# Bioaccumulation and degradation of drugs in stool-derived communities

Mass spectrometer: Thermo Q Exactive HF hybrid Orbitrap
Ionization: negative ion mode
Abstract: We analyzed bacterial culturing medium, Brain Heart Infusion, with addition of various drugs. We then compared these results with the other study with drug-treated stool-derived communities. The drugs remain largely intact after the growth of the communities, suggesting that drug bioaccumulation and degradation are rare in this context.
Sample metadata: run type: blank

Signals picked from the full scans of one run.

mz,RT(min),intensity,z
357.0181,1.26,2.7e4,-
142.0503,1.26,3.8e4,-
244.9753,1.26,2.8e4,-
126.0189,1.26,2.6e4,-
330.8073,1.27,4.0e4,-
368.9995,1.27,3.7e4,-
408.8233,1.27,3.2e4,-
61.9964,1.27,3.2e4,-
389.0055,1.27,3.1e4,-
327.0270,1.27,3.0e4,-
153.0160,1.27,2.9e4,-
229.0719,1.27,2.8e4,-
258.8191,1.27,2.7e4,-
389.0253,1.27,3.2e4,-
215.0923,1.27,2.8e4,-
168.9914,1.27,2.7e4,-
116.9201,1.27,1.3e5,-
91.0187,1.27,7.5e4,-
212.9106,1.27,3.7e4,-
194.9052,1.28,6.6e4,-
299.0324,1.28,3.5e4,-
206.9884,1.28,3.2e4,-
245.0237,1.28,3.0e4,-
333.8385,1.28,2.8e4,-
247.0823,1.28,2.6e4,-
249.0191,1.28,4.7e4,-
239.1288,1.28,4.7e4,-
306.2189,1.28,4.2e4,-
379.0226,1.28,3.5e4,-
178.0504,1.28,3.4e4,-
215.0510,1.28,3.2e4,-
99.0443,1.28,2.9e4,-
178.9930,1.28,2.9e4,-
233.0242,1.28,2.6e4,-
90.9875,1.29,6.9e4,-
203.0558,1.29,4.5e4,-
243.0066,1.29,4.1e4,-
309.0187,1.29,3.7e4,-
385.0125,1.29,3.6e4,-
202.9972,1.29,3.6e4,-
393.0188,1.29,3.4e4,-
121.0099,1.29,3.3e4,-
461.0437,1.29,3.3e4,-
467.0341,1.29,3.1e4,-
433.0310,1.29,3.0e4,-
329.0056,1.29,2.9e4,-
139.0007,1.29,2.9e4,-
316.8745,1.29,2.8e4,-
163.8389,1.29,2.7e4,-
425.0251,1.29,2.7e4,-
409.0503,1.29,2.6e4,-
333.0548,1.29,2.5e4,-
447.0278,1.29,4.2e4,-
167.8362,1.29,4.0e4,-
96.0083,1.29,4.0e4,-
121.0399,1.29,3.8e4,-
359.0161,1.29,3.3e4,-
465.0183,1.29,3.0e4,-
391.0226,1.29,3.0e4,-
168.0298,1.29,2.9e4,-
395.0152,1.29,2.9e4,-
333.0005,1.29,2.8e4,-
321.9038,1.29,2.6e4,-
297.8693,1.29,2.3e4,-
113.0079,1.30,2.1e5,-
138.0189,1.30,1.7e5,-
267.0262,1.30,4.2e4,-
231.0069,1.30,4.1e4,-
277.0117,1.30,4.1e4,-
240.8707,1.30,4.1e4,-
187.0383,1.30,2.9e4,-
315.8335,1.30,1.6e5,-
218.9883,1.30,4.8e4,-
232.9246,1.30,4.2e4,-
353.0052,1.30,3.4e4,-
92.0245,1.30,3.2e4,-
187.0020,1.30,2.8e4,-
147.0057,1.30,2.8e4,-
213.8795,1.31,1.1e5,-
399.0096,1.31,4.2e4,-
197.0026,1.31,2.8e4,-
387.0268,1.31,6.7e4,-
130.0866,1.31,3.9e4,-
329.0253,1.31,3.4e4,-
411.0286,1.31,3.2e4,-
419.0159,1.31,3.1e4,-
301.0294,1.31,2.9e4,-
158.9868,1.31,2.9e4,-
137.9905,1.31,2.5e4,-
250.8841,1.31,2.5e4,-
196.9466,1.31,3.8e4,-
183.8479,1.31,3.2e4,-
102.0188,1.31,3.1e4,-
126.0189,1.31,2.7e4,-
198.0179,1.31,2.6e4,-
146.9704,1.31,2.3e4,-
106.0403,1.32,4.4e4,-
206.7888,1.32,3.5e4,-
85.0035,1.32,3.2e4,-
125.0048,1.32,3.2e4,-
189.0764,1.32,2.8e4,-
94.9798,1.32,7.7e4,-
159.1021,1.32,4.4e4,-
130.9566,1.32,4.3e4,-
261.0181,1.32,4.3e4,-
146.9227,1.32,3.7e4,-
206.9883,1.32,3.6e4,-
147.0292,1.32,3.1e4,-
425.0251,1.32,3.1e4,-
100.9518,1.32,2.5e4,-
273.8913,1.33,5.3e4,-
137.9859,1.33,3.6e4,-
122.9748,1.33,3.6e4,-
215.0560,1.33,3.4e4,-
155.0707,1.33,3.3e4,-
408.8233,1.33,3.3e4,-
162.9981,1.33,3.0e4,-
292.2036,1.33,2.9e4,-
245.1030,1.33,2.8e4,-
177.9026,1.33,6.6e4,-
104.9531,1.33,3.1e4,-
242.9071,1.33,3.1e4,-
278.9294,1.33,3.0e4,-
199.0972,1.34,4.5e4,-
142.9283,1.34,4.0e4,-
142.9812,1.34,3.3e4,-
161.8418,1.34,3.3e4,-
178.9036,1.34,2.8e4,-
229.0718,1.34,2.5e4,-
80.9159,1.34,3.7e4,-
415.0408,1.34,3.2e4,-
78.9180,1.34,3.1e4,-
181.0114,1.34,2.7e4,-
330.8071,1.35,3.8e4,-
293.0058,1.35,3.3e4,-
245.9473,1.35,2.9e4,-
319.8276,1.35,2.9e4,-
447.1345,1.35,2.4e4,-
137.0237,1.35,1.3e5,-
150.0554,1.35,6.2e4,-
263.0349,1.35,2.6e4,-
161.0450,1.35,2.6e4,-
248.0156,1.35,2.6e4,-
142.9919,1.35,2.6e4,-
185.0065,1.35,2.2e4,-
180.0272,1.36,3.4e4,-
255.0077,1.36,3.1e4,-
233.0243,1.36,2.6e4,-
183.0071,1.36,3.3e4,-
140.0346,1.36,3.1e4,-
163.0396,1.36,3.0e4,-
212.9158,1.36,2.5e4,-
119.9462,1.36,7.3e4,-
170.9437,1.36,7.1e4,-
190.9932,1.36,4.6e4,-
336.9933,1.36,3.5e4,-
250.9951,1.36,3.3e4,-
407.0343,1.36,3.3e4,-
339.0269,1.36,3.3e4,-
253.8270,1.36,2.9e4,-
237.8711,1.36,2.8e4,-
409.0504,1.36,2.6e4,-
413.0422,1.36,2.2e4,-
130.0502,1.37,3.8e4,-
163.0207,1.37,3.2e4,-
330.9193,1.37,3.0e4,-
98.0239,1.37,9.6e4,-
217.0716,1.37,4.6e4,-
253.0750,1.37,4.6e4,-
295.0207,1.37,4.3e4,-
231.0070,1.37,3.6e4,-
125.0048,1.37,2.6e4,-
295.0412,1.37,2.5e4,-
164.9964,1.38,3.9e4,-
223.8999,1.38,2.9e4,-
479.0340,1.38,2.8e4,-
183.8479,1.38,2.7e4,-
431.0334,1.38,2.6e4,-
232.8791,1.38,2.6e4,-
201.1129,1.38,2.6e4,-
92.9271,1.38,7.5e4,-
368.9995,1.38,3.3e4,-
324.9931,1.38,2.8e4,-
215.8766,1.39,4.6e4,-
185.0025,1.39,3.9e4,-
120.0559,1.39,3.1e4,-
333.0379,1.39,2.6e4,-
213.0150,1.39,7.0e4,-
395.0150,1.39,5.2e4,-
401.0421,1.39,4.5e4,-
325.0114,1.39,4.4e4,-
265.8508,1.39,4.3e4,-
393.0188,1.39,4.2e4,-
327.0270,1.39,3.6e4,-
377.0068,1.39,3.4e4,-
389.0061,1.39,3.4e4,-
331.0024,1.39,3.3e4,-
391.0021,1.39,3.3e4,-
234.1579,1.39,3.2e4,-
178.0506,1.39,3.0e4,-
449.0437,1.39,3.0e4,-
361.0313,1.39,2.9e4,-
297.8693,1.39,2.4e4,-
361.0499,1.39,2.3e4,-
102.9560,1.39,9.0e4,-
112.9919,1.39,5.3e4,-
581.5267,1.39,3.8e4,-
433.0484,1.39,3.5e4,-
365.0073,1.39,3.3e4,-
477.0380,1.39,3.1e4,-
166.9956,1.39,3.0e4,-
411.0288,1.39,2.7e4,-
345.0180,1.40,4.0e4,-
121.0099,1.40,3.8e4,-
126.0189,1.40,2.9e4,-
403.0215,1.41,5.0e4,-
229.0096,1.41,4.7e4,-
325.0306,1.41,4.0e4,-
381.0363,1.41,3.0e4,-
187.0021,1.41,3.0e4,-
145.0135,1.41,6.7e4,-
162.0166,1.41,4.1e4,-
147.0057,1.41,4.0e4,-
258.8190,1.41,3.6e4,-
221.8422,1.41,3.5e4,-
215.0510,1.41,3.1e4,-
256.8222,1.41,2.9e4,-
141.0550,1.41,2.9e4,-
309.0190,1.41,2.8e4,-
375.0098,1.41,2.7e4,-
429.0196,1.41,2.7e4,-
192.8992,1.42,7.6e4,-
98.9383,1.42,6.9e4,-
247.0200,1.42,3.8e4,-
293.0247,1.42,3.8e4,-
353.0054,1.42,3.7e4,-
120.9899,1.42,3.3e4,-
415.0406,1.42,2.9e4,-
245.0240,1.42,2.6e4,-
152.0347,1.42,4.0e4,-
185.9258,1.42,3.5e4,-
253.8270,1.42,3.2e4,-
61.9785,1.42,2.8e4,-
198.0180,1.42,2.6e4,-
202.9282,1.42,7.0e4,-
193.0089,1.42,6.9e4,-
385.0309,1.42,5.5e4,-
94.0290,1.42,2.9e4,-
130.0502,1.42,2.9e4,-
242.1763,1.42,2.6e4,-
100.9518,1.42,2.6e4,-
307.0199,1.43,4.3e4,-
118.9237,1.43,3.1e4,-
411.0462,1.44,4.3e4,-
203.0134,1.44,4.1e4,-
174.9637,1.44,3.9e4,-
451.0395,1.44,3.7e4,-
327.0098,1.44,3.1e4,-
147.0293,1.44,2.9e4,-
201.1128,1.44,2.5e4,-
459.0471,1.44,2.2e4,-
274.9963,1.44,6.3e4,-
164.0348,1.44,3.0e4,-
146.9705,1.44,2.4e4,-
329.0432,1.45,4.2e4,-
243.9316,1.45,4.0e4,-
241.9108,1.45,3.5e4,-
437.0239,1.45,3.4e4,-
153.8680,1.45,3.4e4,-
409.0505,1.45,3.1e4,-
125.0048,1.45,3.0e4,-
333.0009,1.45,3.0e4,-
187.0383,1.45,2.8e4,-
479.0343,1.45,2.6e4,-
277.0304,1.45,2.5e4,-
383.0152,1.45,6.8e4,-
118.9918,1.45,6.3e4,-
427.0408,1.45,4.6e4,-
401.0063,1.45,4.0e4,-
297.0182,1.45,4.0e4,-
243.0067,1.45,3.9e4,-
111.0080,1.45,3.7e4,-
126.0301,1.45,3.4e4,-
250.9951,1.45,3.4e4,-
238.9133,1.45,3.4e4,-
431.0522,1.45,3.3e4,-
465.0376,1.45,3.1e4,-
330.9191,1.45,3.0e4,-
385.0123,1.45,2.8e4,-
431.0339,1.45,2.8e4,-
265.0108,1.46,5.4e4,-
286.9963,1.46,5.2e4,-
225.0154,1.46,3.6e4,-
212.9977,1.46,3.3e4,-
142.9812,1.46,3.6e4,-
121.0399,1.46,3.1e4,-
463.0222,1.46,3.0e4,-
134.0136,1.46,2.6e4,-
137.9905,1.46,2.5e4,-
161.0450,1.46,3.8e4,-
252.9942,1.46,3.5e4,-
182.0064,1.46,2.7e4,-
465.0189,1.46,2.7e4,-
224.9990,1.47,8.0e4,-
329.0253,1.47,3.3e4,-
161.8419,1.47,2.7e4,-
326.1879,1.48,4.6e4,-
361.0122,1.48,4.5e4,-
433.0314,1.48,4.0e4,-
415.0571,1.48,2.7e4,-
285.0170,1.48,6.0e4,-
347.0163,1.48,4.7e4,-
377.0246,1.48,4.2e4,-
192.9925,1.48,3.5e4,-
183.0070,1.48,3.4e4,-
201.0178,1.48,3.3e4,-
142.9920,1.48,3.3e4,-
255.0073,1.48,3.3e4,-
331.0393,1.48,3.2e4,-
180.0272,1.48,2.9e4,-
212.9105,1.48,2.9e4,-
196.0222,1.48,2.8e4,-
187.0608,1.48,2.7e4,-
397.0134,1.49,4.7e4,-
429.0369,1.49,4.6e4,-
289.0288,1.49,4.2e4,-
469.0307,1.49,3.3e4,-
340.2033,1.49,3.3e4,-
161.0024,1.49,3.2e4,-
293.0056,1.49,3.1e4,-
61.9784,1.49,2.8e4,-
77.0035,1.49,2.8e4,-
242.9070,1.49,2.8e4,-
175.9808,1.49,2.5e4,-
325.1845,1.49,2.1e5,-
180.9726,1.49,1.7e5,-
231.0073,1.49,4.6e4,-
267.0263,1.49,4.2e4,-
234.1579,1.49,4.1e4,-
298.9960,1.49,3.5e4,-
433.0484,1.49,3.5e4,-
242.9897,1.49,3.3e4,-
185.1179,1.49,3.2e4,-
333.0003,1.49,3.2e4,-
215.0560,1.49,3.1e4,-
137.0237,1.50,1.2e5,-
217.0128,1.50,5.4e4,-
269.0421,1.50,4.5e4,-
427.0219,1.50,3.2e4,-
339.2001,1.50,1.3e5,-
188.9975,1.50,1.0e5,-
297.1532,1.50,9.6e4,-
265.0306,1.50,5.3e4,-
379.0400,1.50,4.5e4,-
151.0006,1.50,4.4e4,-
263.0349,1.50,4.0e4,-
419.0164,1.50,3.9e4,-
83.0242,1.50,3.1e4,-
431.0524,1.50,2.8e4,-
447.0471,1.50,2.7e4,-
223.0197,1.51,1.9e5,-
254.9898,1.51,5.6e4,-
305.0053,1.51,4.8e4,-
417.0370,1.51,4.8e4,-
368.9993,1.51,4.4e4,-
343.0030,1.51,3.7e4,-
415.0406,1.51,3.6e4,-
609.5583,1.51,3.5e4,-
359.0337,1.51,3.3e4,-
409.0505,1.51,3.3e4,-
185.0064,1.51,3.2e4,-
467.0345,1.51,3.2e4,-
417.0188,1.52,3.6e4,-
371.0346,1.52,3.2e4,-
245.9473,1.52,3.0e4,-
194.0818,1.52,3.0e4,-
112.9894,1.52,1.1e5,-
447.0281,1.52,5.2e4,-
411.0294,1.52,3.8e4,-
153.0161,1.52,3.5e4,-
204.9927,1.52,9.4e4,-
90.9876,1.52,6.8e4,-
351.0451,1.52,5.2e4,-
345.0377,1.52,5.1e4,-
329.0060,1.52,3.5e4,-
219.0449,1.52,2.8e4,-
109.0287,1.52,2.8e4,-
292.2036,1.53,5.9e4,-
399.0098,1.53,4.4e4,-
361.0317,1.53,4.3e4,-
379.0226,1.53,4.1e4,-
320.9992,1.53,3.3e4,-
357.0377,1.53,3.3e4,-
451.0226,1.53,2.8e4,-
248.9605,1.54,7.5e4,-
313.0118,1.54,4.7e4,-
461.0261,1.54,3.6e4,-
125.0048,1.54,2.6e4,-
319.2314,1.54,1.2e5,-
237.0355,1.54,7.2e4,-
